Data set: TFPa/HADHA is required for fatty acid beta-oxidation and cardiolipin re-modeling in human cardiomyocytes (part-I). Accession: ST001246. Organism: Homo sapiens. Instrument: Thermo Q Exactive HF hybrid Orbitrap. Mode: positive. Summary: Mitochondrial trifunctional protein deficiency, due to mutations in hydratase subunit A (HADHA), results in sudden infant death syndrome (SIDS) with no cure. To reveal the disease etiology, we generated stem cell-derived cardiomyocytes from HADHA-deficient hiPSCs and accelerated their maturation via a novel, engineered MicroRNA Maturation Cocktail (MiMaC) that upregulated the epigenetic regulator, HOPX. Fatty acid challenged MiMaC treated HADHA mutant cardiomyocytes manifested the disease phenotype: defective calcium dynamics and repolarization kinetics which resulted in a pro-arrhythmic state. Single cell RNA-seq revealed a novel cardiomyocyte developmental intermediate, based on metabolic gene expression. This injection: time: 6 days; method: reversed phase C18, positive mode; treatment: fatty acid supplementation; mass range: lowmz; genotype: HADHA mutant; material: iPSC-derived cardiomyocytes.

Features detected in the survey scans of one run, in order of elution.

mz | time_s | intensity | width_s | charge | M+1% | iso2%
213.232 | 721 | 2.6e5 | 5 | - | - | -
946.916 | 721 | 2.3e5 | 2 | 1 | 48 | -
841.798 | 721 | 2.0e5 | 2 | - | - | -
906.921 | 721 | 1.6e5 | 2 | - | - | -
214.105 | 722 | 5.0e5 | 67 | - | - | -
279.182 | 722 | 2.0e5 | 4 | - | - | -
214.952 | 722 | 2.3e5 | 6 | - | - | -
920.899 | 723 | 2.5e5 | 2 | - | - | -
214.102 | 723 | 1.2e6 | 25 | - | - | -
382.285 | 723 | 2.2e5 | 2 | - | - | -
214.115 | 724 | 1.9e5 | 4 | - | - | -
130.165 | 724 | 3.9e5 | 16 | - | - | -
214.067 | 724 | 1.8e5 | 4 | - | - | -
1067.955 | 724 | 6.2e5 | 2 | 1 | 12 | -
1016.957 | 724 | 5.9e5 | 3 | 1 | 76 | -
1066.952 | 724 | 5.6e5 | 2 | - | - | -
1092.966 | 724 | 3.7e5 | 2 | 1 | 78 | -
1042.972 | 724 | 3.4e5 | 3 | 1 | 77 | -
1118.982 | 724 | 3.0e5 | 3 | 1 | 82 | -
520.436 | 724 | 1.7e5 | 3 | - | - | -
850.859 | 725 | 1.1e6 | 2 | 1 | 65 | -
132.138 | 725 | 1.1e6 | 13 | - | - | -
369.352 | 725 | 6.1e5 | 3 | 1 | 31 | -
990.942 | 725 | 4.9e5 | 3 | 1 | 77 | 46
269.226 | 725 | 1.9e5 | 9 | - | - | -
664.457 | 725 | 1.6e5 | 9 | - | - | -
142.004 | 726 | 2.5e5 | 4 | - | - | -
964.924 | 726 | 2.0e5 | 2 | - | - | -
210.315 | 726 | 2.0e5 | 7 | - | - | -
279.136 | 726 | 1.9e5 | 3 | - | - | -
371.315 | 726 | 2.4e5 | 10 | - | - | -
217.969 | 726 | 2.0e5 | 14 | - | - | -
158.154 | 727 | 2.3e5 | 9 | - | - | -
357.147 | 727 | 1.6e5 | 8 | - | - | -
864.874 | 728 | 1.5e6 | 3 | 1 | 65 | 20
934.952 | 728 | 2.3e5 | 2 | - | - | -
210.312 | 728 | 2.0e5 | 7 | - | - | -
258.818 | 728 | 1.7e5 | 7 | - | - | -
432.238 | 728 | 5.1e5 | 4 | - | - | -
415.211 | 728 | 4.5e5 | 7 | 1 | 35 | -
494.411 | 728 | 2.0e5 | 4 | - | - | -
502.316 | 729 | 4.1e5 | 6 | 1 | 37 | -
201.058 | 729 | 1.9e5 | 5 | - | - | -
177.164 | 729 | 1.9e5 | 2 | - | - | -
283.840 | 729 | 1.7e5 | 4 | - | - | -
1094.983 | 730 | 3.8e5 | 3 | 1 | 78 | -
371.240 | 730 | 2.8e5 | 29 | - | - | -
1067.956 | 730 | 2.6e5 | 2 | - | - | -
297.290 | 730 | 1.9e5 | 2 | - | - | -
878.890 | 730 | 1.2e6 | 2 | 1 | 57 | 19
532.439 | 730 | 5.5e5 | 39 | 1 | 35 | -
506.420 | 730 | 1.9e5 | 7 | - | - | -
501.408 | 730 | 1.8e5 | 13 | - | - | -
369.352 | 730 | 4.9e5 | 3 | - | - | -
1092.967 | 730 | 1.9e5 | 3 | - | - | -
223.884 | 730 | 1.8e5 | 3 | - | - | -
135.084 | 731 | 6.9e5 | 27 | - | - | -
279.173 | 731 | 5.9e5 | 23 | - | - | -
304.210 | 731 | 1.8e5 | 6 | - | - | -
892.906 | 732 | 1.5e6 | 2 | 1 | 63 | 25
217.967 | 733 | 2.2e5 | 11 | - | - | -
210.315 | 733 | 2.1e5 | 12 | - | - | -
142.996 | 733 | 2.1e5 | 5 | - | - | -
198.177 | 733 | 2.8e5 | 3 | - | - | -
214.080 | 734 | 1.4e6 | 62 | - | - | -
338.341 | 734 | 5.6e5 | 43 | 1 | 30 | -
906.921 | 734 | 5.5e5 | 2 | 1 | 51 | -
130.153 | 734 | 3.8e5 | 11 | - | - | -
408.311 | 734 | 1.9e5 | 3 | - | - | -
214.955 | 734 | 2.2e5 | 6 | - | - | -
190.050 | 734 | 1.9e5 | 2 | - | - | -
130.162 | 735 | 8.9e5 | 2 | - | - | -
149.031 | 735 | 4.0e5 | 4 | - | - | -
195.157 | 735 | 3.0e5 | 44 | - | - | -
137.071 | 735 | 2.1e5 | 2 | - | - | -
213.230 | 735 | 2.3e5 | 5 | - | - | -
214.116 | 735 | 1.8e5 | 10 | - | - | -
920.937 | 736 | 1.0e6 | 2 | 1 | 67 | 20
448.350 | 736 | 1.6e5 | 5 | - | - | -
130.154 | 736 | 3.4e5 | 13 | - | - | -
149.017 | 736 | 4.8e5 | 11 | - | - | -
151.027 | 736 | 4.2e5 | 14 | - | - | -
206.089 | 737 | 2.3e6 | 62 | - | - | -
419.315 | 737 | 4.1e5 | 22 | - | - | -
934.952 | 737 | 3.5e5 | 2 | - | - | -
283.840 | 737 | 1.6e5 | 5 | - | - | -
382.286 | 737 | 2.3e5 | 5 | - | - | -
136.112 | 737 | 1.9e5 | 3 | - | - | -
948.968 | 738 | 3.9e5 | 2 | 1 | 65 | -
1042.987 | 738 | 2.8e5 | 2 | 1 | 79 | -
132.166 | 738 | 2.7e5 | 32 | - | - | -
195.186 | 738 | 2.1e5 | 4 | - | - | -
367.336 | 738 | 8.9e5 | 3 | 1 | 35 | -
279.145 | 739 | 5.8e5 | 41 | - | - | -
277.910 | 739 | 3.7e5 | 20 | - | - | -
315.210 | 739 | 3.0e5 | 14 | - | - | -
335.869 | 739 | 1.7e5 | 6 | - | - | -
1101.010 | 739 | 1.2e6 | 2 | 1 | 84 | 31
279.136 | 739 | 2.4e5 | 5 | - | - | -
602.517 | 739 | 2.0e5 | 3 | - | - | -
1129.098 | 741 | 2.3e6 | 2 | 1 | 98 | 36
1101.067 | 741 | 6.5e5 | 2 | 1 | 79 | -
1073.020 | 741 | 5.5e5 | 2 | 1 | 51 | -
1072.015 | 741 | 4.4e5 | 2 | - | - | -
243.211 | 741 | 4.1e5 | 2 | - | - | -
676.660 | 741 | 4.0e5 | 2 | - | - | -
257.226 | 741 | 3.7e5 | 2 | - | - | -
135.117 | 741 | 3.3e5 | 2 | - | - | -
214.070 | 741 | 3.2e5 | 9 | - | - | -
161.132 | 741 | 3.1e5 | 2 | - | - | -
1087.047 | 741 | 2.4e5 | 2 | - | - | -
331.248 | 741 | 1.9e5 | 8 | - | - | -
233.112 | 741 | 4.9e5 | 37 | - | - | -
232.119 | 741 | 1.0e6 | 70 | - | - | -
214.109 | 741 | 2.9e5 | 11 | - | - | -
214.144 | 742 | 5.1e5 | 3 | - | - | -
138.091 | 742 | 2.3e5 | 2 | - | - | -
130.153 | 743 | 4.0e5 | 11 | - | - | -
130.155 | 743 | 3.1e5 | 2 | - | - | -
283.274 | 743 | 6.7e5 | 52 | - | - | -
226.217 | 743 | 2.0e5 | 9 | - | - | -
130.162 | 744 | 1.1e6 | 2 | - | - | -
279.141 | 744 | 7.0e5 | 62 | - | - | -
210.312 | 744 | 2.4e5 | 4 | - | - | -
168.037 | 744 | 1.6e5 | 16 | - | - | -
135.084 | 745 | 7.1e5 | 17 | - | - | -
158.154 | 745 | 2.6e5 | 2 | - | - | -
239.225 | 745 | 5.4e5 | 37 | - | - | -
212.197 | 745 | 3.3e5 | 15 | - | - | -
200.192 | 745 | 1.8e5 | 6 | - | - | -
393.290 | 745 | 7.4e5 | 53 | 1 | 13 | -
368.270 | 745 | 6.0e5 | 39 | - | - | -
515.425 | 745 | 1.8e5 | 3 | - | - | -
487.393 | 745 | 1.7e5 | 8 | - | - | -
196.865 | 746 | 2.0e5 | 3 | - | - | -
282.167 | 746 | 1.7e5 | 8 | - | - | -
214.071 | 746 | 2.8e5 | 5 | - | - | -
227.206 | 747 | 6.1e5 | 37 | - | - | -
301.194 | 747 | 4.7e5 | 21 | - | - | -
256.820 | 747 | 4.6e5 | 20 | - | - | -
315.210 | 747 | 3.3e5 | 8 | - | - | -
228.196 | 747 | 1.7e5 | 5 | - | - | -
450.358 | 747 | 2.8e5 | 18 | 1 | 24 | -
121.028 | 748 | 6.0e5 | 53 | - | - | -
241.222 | 748 | 2.0e5 | 3 | - | - | -
764.573 | 748 | 1.9e5 | 3 | - | - | -
144.175 | 748 | 1.3e6 | 62 | - | - | -
214.109 | 748 | 3.2e5 | 5 | - | - | -
213.232 | 748 | 1.9e5 | 3 | - | - | -
279.173 | 748 | 6.7e5 | 17 | - | - | -
149.016 | 748 | 5.6e5 | 16 | - | - | -
149.029 | 748 | 4.7e5 | 6 | - | - | -
254.824 | 748 | 3.8e5 | 6 | - | - | -
282.279 | 748 | 1.8e5 | 3 | - | - | -
464.373 | 749 | 7.7e5 | 47 | - | - | -
262.050 | 749 | 2.6e5 | 7 | - | - | -
226.212 | 749 | 2.5e5 | 5 | - | - | -
501.408 | 749 | 2.4e5 | 7 | - | - | -
138.128 | 749 | 1.7e5 | 4 | - | - | -
142.004 | 749 | 3.0e5 | 22 | - | - | -
214.031 | 750 | 4.2e5 | 4 | - | - | -
214.034 | 750 | 3.0e5 | 6 | - | - | -
258.818 | 750 | 2.4e5 | 5 | - | - | -
214.077 | 751 | 1.5e6 | 178 | - | - | -
130.153 | 751 | 5.2e5 | 6 | - | - | -
149.018 | 751 | 4.7e5 | 3 | - | - | -
214.071 | 751 | 3.1e5 | 15 | - | - | -
198.862 | 751 | 2.2e5 | 5 | - | - | -
217.970 | 751 | 1.8e5 | 11 | - | - | -
167.154 | 751 | 1.7e5 | 3 | - | - | -
159.030 | 751 | 7.8e5 | 47 | - | - | -
210.314 | 751 | 2.1e5 | 5 | - | - | -
214.074 | 752 | 5.6e5 | 65 | - | - | -
750.557 | 752 | 3.3e5 | 5 | - | - | -
494.411 | 752 | 2.2e5 | 4 | - | - | -
144.138 | 752 | 1.9e5 | 4 | - | - | -
223.884 | 752 | 1.7e5 | 4 | - | - | -
253.241 | 752 | 1.7e5 | 6 | - | - | -
214.952 | 752 | 2.1e5 | 3 | - | - | -
219.047 | 753 | 7.6e5 | 69 | - | - | -
369.351 | 753 | 7.3e5 | 3 | 1 | 28 | -
130.153 | 753 | 3.7e5 | 11 | - | - | -
280.154 | 753 | 2.4e5 | 2 | - | - | -
283.840 | 753 | 2.2e5 | 3 | - | - | -
196.145 | 753 | 2.0e5 | 4 | - | - | -
435.322 | 754 | 5.3e5 | 19 | 1 | 42 | -
315.231 | 754 | 2.1e5 | 2 | - | - | -
408.311 | 754 | 1.9e5 | 2 | - | - | -
352.248 | 754 | 2.3e6 | 57 | 1 | 21 | -
167.034 | 754 | 1.5e6 | 38 | - | - | -
323.196 | 754 | 1.2e6 | 60 | - | - | -
338.233 | 754 | 1.1e6 | 59 | 1 | 25 | -
265.144 | 754 | 6.7e5 | 50 | 1 | 21 | -
210.084 | 754 | 6.4e5 | 3 | - | - | -
130.164 | 754 | 4.6e5 | 9 | - | - | -
465.377 | 754 | 2.1e5 | 3 | - | - | -
371.162 | 754 | 2.1e5 | 3 | - | - | -
339.345 | 754 | 1.9e5 | 5 | - | - | -
145.178 | 754 | 1.8e5 | 3 | - | - | -
751.562 | 754 | 1.8e5 | 3 | - | - | -
207.092 | 754 | 1.6e5 | 6 | - | - | -
335.868 | 754 | 3.0e5 | 3 | - | - | -
238.213 | 754 | 2.4e5 | 5 | - | - | -
214.032 | 755 | 4.7e5 | 2 | - | - | -
135.084 | 756 | 6.4e5 | 9 | - | - | -
214.112 | 756 | 2.2e5 | 12 | - | - | -
217.088 | 756 | 9.9e5 | 68 | - | - | -
214.193 | 756 | 2.4e5 | 9 | - | - | -
214.034 | 756 | 2.3e5 | 6 | - | - | -
214.109 | 757 | 2.7e5 | 8 | - | - | -
224.201 | 757 | 2.3e5 | 3 | - | - | -
159.011 | 757 | 1.7e6 | 69 | - | - | -
214.030 | 757 | 4.3e5 | 2 | - | - | -
243.019 | 757 | 2.9e5 | 8 | - | - | -
218.084 | 757 | 2.9e5 | 10 | - | - | -
131.156 | 757 | 2.7e5 | 39 | - | - | -
602.517 | 757 | 2.6e5 | 8 | - | - | -
201.058 | 757 | 2.4e5 | 3 | - | - | -
359.099 | 757 | 2.2e5 | 12 | - | - | -
324.200 | 757 | 2.0e5 | 2 | - | - | -
282.279 | 757 | 1.7e5 | 3 | - | - | -
225.209 | 758 | 1.9e6 | 39 | - | - | -
132.138 | 758 | 1.6e6 | 32 | - | - | -
213.191 | 758 | 8.6e5 | 37 | - | - | -
139.123 | 758 | 7.5e5 | 66 | - | - | -
149.030 | 758 | 3.1e5 | 4 | - | - | -
750.558 | 758 | 2.7e5 | 2 | - | - | -
465.377 | 758 | 2.2e5 | 4 | - | - | -
342.191 | 758 | 2.2e5 | 6 | - | - | -
520.436 | 758 | 1.8e5 | 3 | - | - | -
146.154 | 758 | 1.9e5 | 5 | - | - | -
277.910 | 759 | 5.5e5 | 19 | - | - | -
281.843 | 759 | 2.0e5 | 5 | - | - | -
217.967 | 759 | 2.0e5 | 15 | - | - | -
158.190 | 759 | 1.6e5 | 4 | - | - | -
156.113 | 760 | 1.7e6 | 19 | - | - | -
214.031 | 760 | 4.5e5 | 3 | - | - | -
314.779 | 760 | 1.7e5 | 5 | - | - | -
132.138 | 760 | 1.5e6 | 2 | 1 | 10 | -
125.107 | 760 | 7.4e5 | 40 | - | - | -
345.897 | 760 | 3.6e5 | 3 | - | - | -
153.139 | 760 | 3.5e5 | 36 | - | - | -
371.240 | 760 | 3.4e5 | 18 | - | - | -
206.894 | 760 | 3.4e5 | 3 | - | - | -
208.891 | 760 | 2.7e5 | 3 | - | - | -
579.293 | 761 | 3.6e5 | 5 | - | - | -
537.394 | 761 | 1.9e5 | 2 | - | - | -
344.866 | 761 | 1.9e5 | 1 | - | - | -
274.881 | 761 | 1.9e5 | 2 | - | - | -
165.113 | 761 | 1.8e5 | 4 | - | - | -
691.417 | 761 | 1.7e5 | 2 | - | - | -
216.923 | 761 | 1.9e6 | 3 | - | - | -
247.166 | 761 | 1.6e6 | 4 | 1 | 14 | -
218.920 | 761 | 5.8e5 | 3 | - | - | -
342.869 | 761 | 3.2e5 | 2 | - | - | -
410.856 | 761 | 3.2e5 | 2 | - | - | -
284.910 | 761 | 2.9e5 | 2 | - | - | -
478.843 | 761 | 2.6e5 | 2 | - | - | -
243.942 | 761 | 2.3e5 | 3 | - | - | -
184.144 | 761 | 1.8e5 | 4 | - | - | -
412.853 | 761 | 1.8e5 | 2 | - | - | -
156.113 | 762 | 2.2e6 | 5 | 1 | 7 | -
362.926 | 762 | 1.9e6 | 2 | - | - | -
430.914 | 762 | 1.9e6 | 2 | - | - | -
129.102 | 762 | 1.0e6 | 13 | - | - | -
420.885 | 762 | 9.2e5 | 2 | - | - | -
294.939 | 762 | 8.8e5 | 2 | - | - | -
352.897 | 762 | 8.7e5 | 2 | - | - | -
158.964 | 762 | 8.6e5 | 3 | - | - | -
498.901 | 762 | 8.5e5 | 2 | - | - | -
488.872 | 762 | 6.6e5 | 2 | - | - | -
178.095 | 762 | 6.5e5 | 3 | - | - | -
556.860 | 762 | 6.1e5 | 2 | - | - | -
566.888 | 762 | 6.1e5 | 1 | - | - | -
429.240 | 762 | 5.9e5 | 2 | 1 | 29 | -
540.889 | 762 | 4.0e5 | 2 | - | - | -
242.926 | 762 | 2.4e5 | 1 | - | - | -
354.894 | 762 | 2.3e5 | 2 | - | - | -
317.115 | 762 | 2.1e6 | 4 | 1 | 18 | 8
236.072 | 762 | 1.4e6 | 26 | - | - | -
295.956 | 762 | 1.6e5 | 2 | - | - | -
300.144 | 762 | 1.7e6 | 3 | - | - | -
242.121 | 762 | 1.2e6 | 3 | 1 | 11 | -
187.057 | 762 | 1.1e6 | 3 | 1 | 13 | -
258.097 | 762 | 7.3e5 | 4 | - | - | -
252.046 | 762 | 5.0e5 | 9 | - | - | -
420.968 | 762 | 4.6e5 | 2 | - | - | -
488.955 | 762 | 3.4e5 | 2 | - | - | -
185.115 | 762 | 2.0e5 | 13 | - | - | -
189.073 | 762 | 1.9e5 | 7 | - | - | -
478.926 | 762 | 1.7e5 | 1 | - | - | -
218.121 | 762 | 1.7e5 | 3 | - | - | -
198.957 | 763 | 1.0e6 | 2 | - | - | -
284.993 | 763 | 8.8e5 | 2 | - | - | -
264.928 | 763 | 5.3e5 | 2 | - | - | -
135.084 | 763 | 3.7e5 | 7 | - | - | -
203.223 | 763 | 3.2e5 | 2 | - | - | -
352.981 | 763 | 2.2e5 | 2 | - | - | -
332.915 | 763 | 2.1e5 | 2 | - | - | -
160.181 | 763 | 1.7e5 | 3 | - | - | -
164.920 | 763 | 6.9e5 | 3 | - | - | -
232.908 | 763 | 1.9e5 | 2 | - | - | -
436.342 | 763 | 1.8e5 | 5 | - | - | -
300.895 | 763 | 1.8e5 | 3 | - | - | -
222.879 | 763 | 1.7e5 | 1 | - | - | -
258.150 | 764 | 2.6e5 | 4 | - | - | -
140.068 | 764 | 2.4e5 | 4 | - | - | -
196.179 | 764 | 1.6e5 | 14 | - | - | -
430.914 | 765 | 7.1e5 | 3 | - | - | -
352.897 | 765 | 4.7e5 | 4 | - | - | -
420.885 | 765 | 3.6e5 | 5 | - | - | -
472.902 | 765 | 1.9e5 | 3 | - | - | -
498.901 | 765 | 1.8e5 | 2 | - | - | -
214.067 | 765 | 1.9e5 | 4 | - | - | -
218.151 | 766 | 1.7e5 | 9 | - | - | -
196.159 | 768 | 1.7e5 | 7 | - | - | -
356.909 | 770 | 1.8e5 | 12 | - | - | -
125.986 | 771 | 2.2e5 | 3 | - | - | -
